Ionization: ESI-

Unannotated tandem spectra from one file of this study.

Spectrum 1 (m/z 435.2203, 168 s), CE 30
# m/z (Th)	relative abundance (%)
96.861	100

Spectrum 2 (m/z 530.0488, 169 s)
# m/z (Th)	relative abundance (%)
530.050	100
175.094	60
176.098	5

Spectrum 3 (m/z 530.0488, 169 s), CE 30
# m/z (Th)	relative abundance (%)
169.011	100
125.021	50
300.998	34
123.005	27
530.047	25
96.858	24
166.995	11
299.990	10

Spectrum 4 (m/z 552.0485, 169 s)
# m/z (Th)	relative abundance (%)
552.050	100

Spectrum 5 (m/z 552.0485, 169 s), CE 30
# m/z (Th)	relative abundance (%)
169.011	100
125.021	54
300.997	43
530.051	36
96.858	31
123.006	22
458.028	18
166.995	15

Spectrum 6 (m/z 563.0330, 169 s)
# m/z (Th)	relative abundance (%)
563.033	100
530.050	89
175.094	54
531.052	11
560.036	5
559.030	5
176.098	4
558.029	4

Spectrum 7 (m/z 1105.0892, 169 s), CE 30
# m/z (Th)	relative abundance (%)
96.857	100
96.864	82

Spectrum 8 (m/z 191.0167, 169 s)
# m/z (Th)	relative abundance (%)
191.017	100

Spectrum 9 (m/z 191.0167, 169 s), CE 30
# m/z (Th)	relative abundance (%)
111.006	100
102.946	55
87.006	32
85.027	24
146.936	13
191.018	6
87.922	6
129.016	4
58.957	4
96.857	4

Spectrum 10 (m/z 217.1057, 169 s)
# m/z (Th)	relative abundance (%)
217.106	100

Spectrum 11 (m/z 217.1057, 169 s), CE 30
# m/z (Th)	relative abundance (%)
175.094	100
59.012	22
96.860	13
129.089	12
157.084	8

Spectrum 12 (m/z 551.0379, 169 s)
# m/z (Th)	relative abundance (%)
551.039	100
353.179	48
354.183	6

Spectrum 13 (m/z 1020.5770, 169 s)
# m/z (Th)	relative abundance (%)
530.050	100
551.039	77
1020.579	66
531.052	12
550.036	11

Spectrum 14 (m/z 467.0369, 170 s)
# m/z (Th)	relative abundance (%)
467.038	100
466.032	8

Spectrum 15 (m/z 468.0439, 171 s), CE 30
# m/z (Th)	relative abundance (%)
169.011	100
468.043	42
300.996	41
96.861	41
125.021	35
392.035	31

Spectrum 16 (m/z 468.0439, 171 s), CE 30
# m/z (Th)	relative abundance (%)
169.011	100
300.998	34
125.022	25

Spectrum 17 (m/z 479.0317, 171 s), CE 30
# m/z (Th)	relative abundance (%)
169.011	100
125.021	30
479.034	22
300.997	19

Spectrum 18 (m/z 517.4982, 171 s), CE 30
# m/z (Th)	relative abundance (%)
96.861	100
169.011	90
494.500	84
300.996	64
503.503	46

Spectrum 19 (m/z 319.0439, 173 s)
# m/z (Th)	relative abundance (%)
319.044	100
317.040	1

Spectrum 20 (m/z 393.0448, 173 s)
# m/z (Th)	relative abundance (%)
393.045	100

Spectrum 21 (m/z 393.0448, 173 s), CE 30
# m/z (Th)	relative abundance (%)
169.011	100
96.859	51
125.021	35
393.045	22
317.039	14

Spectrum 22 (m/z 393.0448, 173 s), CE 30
# m/z (Th)	relative abundance (%)
96.862	100
72.191	80
169.011	63

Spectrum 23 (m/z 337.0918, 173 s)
# m/z (Th)	relative abundance (%)
337.092	100
163.037	1

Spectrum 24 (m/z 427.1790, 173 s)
# m/z (Th)	relative abundance (%)
427.179	100
371.096	59
372.100	8

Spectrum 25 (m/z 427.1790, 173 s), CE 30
# m/z (Th)	relative abundance (%)
96.861	100
72.214	81
381.175	72
249.131	34

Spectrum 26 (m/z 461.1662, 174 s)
# m/z (Th)	relative abundance (%)
461.166	100
246.043	74
405.078	25
406.080	5
247.046	2

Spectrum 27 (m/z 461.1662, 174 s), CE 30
# m/z (Th)	relative abundance (%)
96.862	100
149.043	89
72.903	87

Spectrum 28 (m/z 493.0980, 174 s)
# m/z (Th)	relative abundance (%)
337.092	100
493.098	53
338.094	17
246.043	5

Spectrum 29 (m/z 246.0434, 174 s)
# m/z (Th)	relative abundance (%)
246.043	100
163.037	22
164.040	2

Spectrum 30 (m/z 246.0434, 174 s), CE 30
# m/z (Th)	relative abundance (%)
246.043	100
179.031	36
169.012	31
161.022	19
135.042	19
96.858	15
151.000	13

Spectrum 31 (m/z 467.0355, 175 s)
# m/z (Th)	relative abundance (%)
467.036	100

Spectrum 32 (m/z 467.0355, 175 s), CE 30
# m/z (Th)	relative abundance (%)
96.861	100
467.034	89
72.997	63

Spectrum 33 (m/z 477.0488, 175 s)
# m/z (Th)	relative abundance (%)
435.222	100
477.049	8

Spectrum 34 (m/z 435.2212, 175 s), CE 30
# m/z (Th)	relative abundance (%)
389.216	100

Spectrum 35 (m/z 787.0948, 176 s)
# m/z (Th)	relative abundance (%)
787.096	100

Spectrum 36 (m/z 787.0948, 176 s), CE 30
# m/z (Th)	relative abundance (%)
96.858	100
72.478	73

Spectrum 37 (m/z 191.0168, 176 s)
# m/z (Th)	relative abundance (%)
191.017	100

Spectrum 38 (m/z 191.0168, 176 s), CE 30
# m/z (Th)	relative abundance (%)
111.006	100
85.027	50
102.946	44
87.006	34
96.860	15
191.018	10
146.936	10
93.031	9
127.037	7
111.042	4
87.923	4
173.043	4
59.012	4
129.016	3
162.890	3

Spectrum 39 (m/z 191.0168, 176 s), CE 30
# m/z (Th)	relative abundance (%)
111.006	100
102.946	78
87.006	32
85.027	22
146.936	22
191.017	7
87.923	6
129.016	6
162.891	5
146.895	4

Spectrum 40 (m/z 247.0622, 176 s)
# m/z (Th)	relative abundance (%)
247.062	100
